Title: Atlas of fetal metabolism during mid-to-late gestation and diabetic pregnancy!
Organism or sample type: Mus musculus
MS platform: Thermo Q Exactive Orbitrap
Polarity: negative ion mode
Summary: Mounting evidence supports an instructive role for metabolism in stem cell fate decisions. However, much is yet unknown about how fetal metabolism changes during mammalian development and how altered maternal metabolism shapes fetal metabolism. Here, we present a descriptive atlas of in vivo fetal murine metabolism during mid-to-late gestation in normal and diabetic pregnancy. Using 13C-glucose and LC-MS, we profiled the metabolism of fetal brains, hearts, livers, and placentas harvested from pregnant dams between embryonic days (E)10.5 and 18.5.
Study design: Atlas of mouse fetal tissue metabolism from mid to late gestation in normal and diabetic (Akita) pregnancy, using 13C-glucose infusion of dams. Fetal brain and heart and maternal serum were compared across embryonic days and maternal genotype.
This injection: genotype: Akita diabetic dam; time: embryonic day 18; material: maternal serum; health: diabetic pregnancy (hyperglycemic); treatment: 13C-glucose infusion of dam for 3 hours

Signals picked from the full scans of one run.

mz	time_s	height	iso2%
372.113	377	2.9e4	-
166.033	377	2.2e4	-
287.051	380	2.6e5	-
76.968	380	1.3e5	-
966.789	380	9.0e4	-
451.095	380	7.0e4	-
367.064	380	6.6e4	-
383.112	380	6.1e4	-
341.120	380	6.0e4	-
370.075	380	5.9e4	-
869.809	380	5.4e4	-
195.073	380	4.0e4	-
305.098	380	3.0e4	-
307.070	380	2.6e4	-
333.129	380	2.5e4	-
182.990	383	1.4e5	-
966.566	383	9.9e4	-
227.102	383	8.5e4	-
328.125	383	6.1e4	-
262.122	383	5.4e4	-
359.097	383	4.8e4	-
184.987	383	4.8e4	-
317.072	383	3.8e4	-
404.104	383	3.8e4	-
94.989	383	3.7e4	-
182.930	383	3.6e4	-
182.030	383	2.4e4	-
248.033	383	2.3e4	-
359.047	386	4.0e5	-
189.001	386	3.6e5	-
331.052	386	2.9e5	-
359.083	386	2.5e5	-
166.962	386	2.4e5	-
167.012	386	2.3e5	-
361.062	386	1.3e5	-
378.107	386	1.3e5	-
251.002	386	7.5e4	-
345.067	386	6.7e4	-
253.092	386	5.9e4	-
173.081	386	5.1e4	-
249.148	386	2.4e4	-
164.954	386	1.9e4	-
357.030	389	5.7e5	-
333.067	389	4.4e5	17
197.021	389	2.3e5	-
167.049	389	9.5e4	-
211.000	389	8.1e4	-
413.070	389	4.0e4	-
246.960	389	3.5e4	-
455.078	389	3.2e4	-
94.991	389	3.1e4	-
325.039	389	3.0e4	-
326.089	389	2.7e4	-
140.918	393	2.8e5	-
142.916	393	2.8e5	-
248.059	393	1.7e5	-
182.936	393	1.5e5	-
272.943	393	1.3e5	-
270.945	393	1.2e5	-
272.979	393	1.1e5	-
377.057	393	8.8e4	-
325.093	393	6.3e4	-
525.057	393	5.1e4	-
184.934	393	4.9e4	-
279.052	393	3.6e4	-
344.145	393	3.5e4	-
94.969	393	3.4e4	-
224.978	396	4.3e5	-
166.964	396	4.1e5	-
425.105	396	2.9e5	-
347.083	396	2.9e5	-
125.034	396	2.8e5	-
252.883	396	1.9e5	-
254.881	396	1.8e5	-
270.926	396	1.6e5	-
226.975	396	1.5e5	-
268.928	396	1.4e5	-
205.036	396	1.4e5	-
318.000	396	1.1e5	-
228.086	396	1.1e5	-
270.981	396	1.1e5	-
316.002	396	1.1e5	-
228.970	396	9.9e4	-
340.013	396	7.3e4	-
204.029	396	7.3e4	-
335.215	396	4.8e4	-
81.044	396	4.7e4	-
444.958	396	3.8e4	-
279.003	399	3.0e5	-
167.026	399	2.9e5	-
269.014	399	2.3e5	-
411.081	399	2.0e5	-
103.002	399	1.8e5	-
267.017	399	1.6e5	-
341.007	399	1.6e5	-
185.021	399	1.4e5	-
179.028	399	1.1e5	-
196.073	399	1.0e5	-
164.027	399	7.8e4	-
342.010	399	6.8e4	-
273.108	399	6.4e4	-
256.058	399	6.1e4	-
236.076	402	4.6e5	-
210.930	402	3.9e5	-
173.008	402	3.8e5	-
204.994	402	3.5e5	-
96.958	402	2.7e5	-
272.053	402	2.6e5	-
239.114	402	2.6e5	-
285.044	402	2.4e5	-
296.063	402	2.0e5	37
170.832	402	1.9e5	-
124.013	402	1.8e5	-
138.874	402	1.7e5	-
136.876	402	1.7e5	-
267.991	402	1.6e5	-
187.090	402	1.4e5	-
157.086	402	1.3e5	-
286.911	402	1.2e5	-
239.002	402	1.2e5	-
274.050	402	1.1e5	-
209.933	402	9.5e4	-
335.027	402	8.4e4	-
359.156	402	8.2e4	-
140.871	402	8.1e4	-
179.063	402	7.3e4	-
207.050	402	7.1e4	-
172.829	402	6.8e4	-
130.956	402	6.6e4	-
201.075	402	5.3e4	-
220.057	405	5.8e5	-
225.064	405	5.6e5	-
448.130	405	5.3e5	-
316.079	405	5.1e5	38
248.053	405	5.1e5	-
283.029	405	4.8e5	-
251.095	405	4.8e5	-
167.077	405	4.8e5	-
256.112	405	4.2e5	-
253.102	405	4.2e5	-
348.086	405	3.2e5	-
157.057	405	3.2e5	-
110.974	405	3.0e5	-
252.099	405	2.5e5	-
96.943	405	2.4e5	-
162.067	405	2.3e5	-
313.055	405	2.1e5	-
366.048	405	2.1e5	-
368.046	405	2.1e5	-
156.982	405	2.0e5	-
222.054	405	2.0e5	-
330.018	405	2.0e5	-
332.016	405	1.8e5	-
222.064	405	1.8e5	-
228.992	405	1.8e5	-
318.094	405	1.7e5	-
292.090	405	1.6e5	-
297.057	405	1.5e5	-
305.044	405	1.5e5	-
140.008	405	1.5e5	-
168.834	405	1.3e5	-
290.990	405	1.3e5	-
282.032	405	1.3e5	-
96.965	405	1.3e5	-
167.031	405	1.3e5	-
254.105	405	1.3e5	-
289.069	405	1.2e5	-
80.964	405	1.1e5	-
273.100	405	1.0e5	-
224.001	405	1.0e5	-
255.109	405	9.6e4	-
290.006	405	9.6e4	-
292.003	405	9.4e4	-
160.023	405	9.4e4	-
214.048	405	9.0e4	-
226.011	405	8.9e4	-
323.078	405	8.7e4	-
174.039	405	8.2e4	-
178.991	405	7.7e4	-
320.091	405	6.9e4	-
167.036	405	6.2e4	-
209.029	408	5.3e5	-
275.053	408	4.7e5	-
226.995	408	4.6e5	-
257.053	408	4.6e5	34
319.005	408	3.6e5	-
351.056	408	3.2e5	-
158.032	408	3.0e5	-
344.073	408	2.8e5	-
338.061	408	2.1e5	-
289.079	408	2.0e5	-
281.087	408	1.9e5	-
189.087	408	1.8e5	-
277.050	408	1.7e5	-
321.001	408	1.7e5	-
454.150	408	1.5e5	-
72.942	408	1.4e5	-
98.954	408	1.1e5	-
98.991	408	1.1e5	-
369.120	408	1.1e5	-
